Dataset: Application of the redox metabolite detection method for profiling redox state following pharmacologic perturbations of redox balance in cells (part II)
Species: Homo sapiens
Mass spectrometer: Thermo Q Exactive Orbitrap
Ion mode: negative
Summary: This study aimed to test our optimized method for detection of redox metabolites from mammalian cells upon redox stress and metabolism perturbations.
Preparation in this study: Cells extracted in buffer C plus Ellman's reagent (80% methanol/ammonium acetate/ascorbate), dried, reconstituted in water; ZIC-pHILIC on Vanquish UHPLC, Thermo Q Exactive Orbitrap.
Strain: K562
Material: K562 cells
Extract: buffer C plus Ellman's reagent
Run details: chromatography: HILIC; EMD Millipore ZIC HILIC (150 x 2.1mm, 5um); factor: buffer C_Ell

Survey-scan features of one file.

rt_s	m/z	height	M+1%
1137	614.803	3.7e5	-
1137	613.301	3.2e5	-
1137	480.853	3.0e5	-
1137	692.786	8.0e4	-
1138	791.744	1.0e6	-
1138	877.713	1.0e6	-
1138	80.012	9.6e5	-
1138	228.944	5.2e5	-
1138	190.955	3.2e5	-
1138	294.921	3.0e5	-
1138	256.927	2.6e5	-
1138	129.019	1.9e5	-
1138	356.904	1.2e5	-
1139	683.443	2.8e5	-
1139	696.774	2.1e5	-
1139	683.778	7.0e4	-
1139	440.892	5.8e4	-
1140	145.984	1.0e6	-
1140	613.803	8.4e5	-
1140	897.709	7.9e5	-
1140	442.865	6.3e5	-
1140	368.885	4.5e5	-
1140	171.961	3.6e5	-
1140	983.678	3.1e5	-
1140	102.990	2.5e5	-
1140	400.896	2.3e5	-
1140	372.894	2.2e5	-
1140	802.741	2.0e5	-
1140	296.919	1.9e5	-
1140	91.639	1.8e5	-
1140	389.878	1.8e5	-
1140	270.929	1.8e5	-
1140	237.932	1.8e5	-
1140	362.892	1.6e5	-
1140	400.847	1.5e5	-
1140	315.402	8.6e4	-
1140	352.863	8.4e4	-
1140	363.887	8.2e4	-
1142	376.907	1.8e5	-
1142	402.884	1.3e5	-
1142	400.890	9.0e4	-
1142	648.121	8.4e4	-
1143	526.828	7.0e5	-
1143	188.931	4.7e5	-
1143	164.964	3.7e5	-
1143	277.925	3.3e5	-
1143	270.942	2.8e5	-
1143	269.928	2.6e5	-
1143	310.935	2.0e5	-
1143	100.002	1.8e5	-
1143	335.398	1.7e5	-
1143	266.929	1.7e5	-
1143	294.918	1.5e5	-
1143	130.087	1.4e5	-
1143	281.248	1.0e5	-
1143	454.352	1.0e5	-
1143	478.858	9.5e4	-
1143	697.441	9.4e4	-
1143	590.816	8.4e4	-
1143	328.880	8.3e4	-
1145	204.971	3.3e5	-
1145	208.954	1.7e5	-
1145	719.267	1.5e5	-
1145	344.878	1.4e5	-
1145	99.009	1.0e5	-
1145	246.898	8.7e4	-
1145	482.871	7.9e4	-
1145	262.908	7.8e4	-
1145	226.018	7.6e4	-
1147	82.975	3.2e5	-
1147	332.901	7.9e4	-
1147	458.826	6.0e4	-
1149	235.170	1.0e5	-
1149	336.891	8.2e4	-
1149	304.901	5.8e4	-
1151	100.989	1.3e5	-
1151	224.916	1.2e5	-
1151	264.908	1.1e5	-
1151	168.962	8.9e4	-
1151	158.944	5.9e4	-
1153	80.965	2.0e5	-
1153	966.017	1.4e5	-
1153	370.873	6.0e4	-
1155	983.677	1.8e5	-
1155	200.958	1.2e5	-
1155	860.052	9.6e4	-
1155	172.958	9.1e4	-
1155	134.986	8.4e4	-
1158	156.943	1.5e5	-
1158	895.373	1.4e5	-
1158	732.096	1.3e5	-
1158	222.915	1.2e5	-
1158	754.088	1.1e5	-
1158	873.382	1.1e5	-
1158	683.272	1.0e5	27
1158	226.018	6.4e4	-
1160	838.062	1.2e5	-
1160	767.419	1.1e5	-
1160	878.214	6.4e4	-
1162	799.732	9.6e4	-
1163	693.766	1.2e5	28
1163	673.770	1.2e5	18
1163	587.799	9.0e4	23
1164	94.993	3.2e5	-
1164	408.856	3.2e5	10
1164	640.782	1.6e5	24
1164	620.786	1.3e5	16
1164	681.757	1.0e5	-
1164	567.803	1.0e5	-
1165	628.773	2.7e5	-
1165	355.873	2.5e5	-
1165	375.870	1.9e5	-
1165	648.769	7.1e4	46
1166	416.843	7.8e5	5
1166	350.871	6.3e5	4
1166	456.835	3.9e5	-
1166	522.806	2.5e5	-
1166	562.800	1.7e5	-
1166	656.756	8.7e4	-
1166	689.744	8.4e4	-
1166	595.786	8.3e4	28
1166	636.760	7.4e4	-
1166	575.790	7.1e4	-
1166	383.857	6.0e4	-
1168	310.878	7.2e5	3
1168	538.780	1.9e5	-
1168	644.747	1.5e5	-
1168	578.774	1.2e5	-
1168	363.860	1.2e5	16
1169	432.816	5.0e5	9
1169	366.845	4.1e5	5
1169	472.809	2.5e5	-
1169	424.829	1.6e5	24
1169	660.721	1.0e5	-
1169	594.748	9.8e4	-
1169	371.847	9.1e4	-
1169	170.997	6.1e4	-
1169	474.806	5.9e4	-
1169	115.004	5.8e4	-
1170	488.783	1.9e5	-
1170	554.756	1.5e5	-
1170	676.696	8.1e4	-
1170	440.804	6.7e4	-
1171	326.852	6.7e5	5
1171	382.819	4.2e5	-
1171	448.790	3.9e5	7
1171	166.054	2.5e5	-
1171	504.756	1.8e5	-
1171	570.729	1.6e5	-
1171	178.934	1.6e5	-
1171	384.816	9.6e4	-
1171	692.670	8.8e4	-
1171	626.697	8.1e4	-
1171	610.724	7.4e4	-
1171	220.147	6.3e4	-
1171	304.870	6.1e4	-
1172	260.880	9.7e5	4
1172	464.764	3.1e5	8
1172	586.703	1.6e5	-
1173	118.958	1.0e6	-
1173	91.022	9.5e5	-
1173	342.826	7.6e5	2
1173	398.793	4.7e5	5
1173	480.738	3.5e5	4
1173	520.730	1.8e5	-
1173	602.677	1.5e5	-
1173	184.930	7.7e4	-
1173	564.722	7.1e4	-
1173	604.675	7.0e4	-
1173	522.728	6.8e4	-
1173	642.671	6.6e4	-
1174	536.704	1.4e5	-
1174	580.696	7.7e4	-
1174	538.702	6.7e4	-
1175	182.931	1.0e6	-
1175	156.952	3.7e5	-
1175	200.942	2.9e5	-
1175	140.940	1.6e5	-
1175	618.653	1.6e5	-
1176	620.651	6.8e4	-
1177	95.986	9.6e5	-
1177	143.108	6.6e5	-
1177	74.968	4.9e5	-
1177	320.844	3.0e5	-
1179	139.976	9.7e5	-
1179	278.852	3.9e5	-
1179	634.626	2.0e5	12
1179	552.678	1.8e5	-
1179	116.955	1.5e5	-
1179	420.801	1.0e5	-
1179	774.540	8.1e4	-
1179	322.842	7.3e4	-
1179	856.522	7.1e4	-
1179	194.908	6.2e4	-
1181	414.767	6.5e5	4
1181	496.712	5.0e5	-
1181	596.669	2.0e5	5
1182	162.948	5.5e5	-
1182	298.862	4.0e5	-
1182	498.710	2.1e5	-
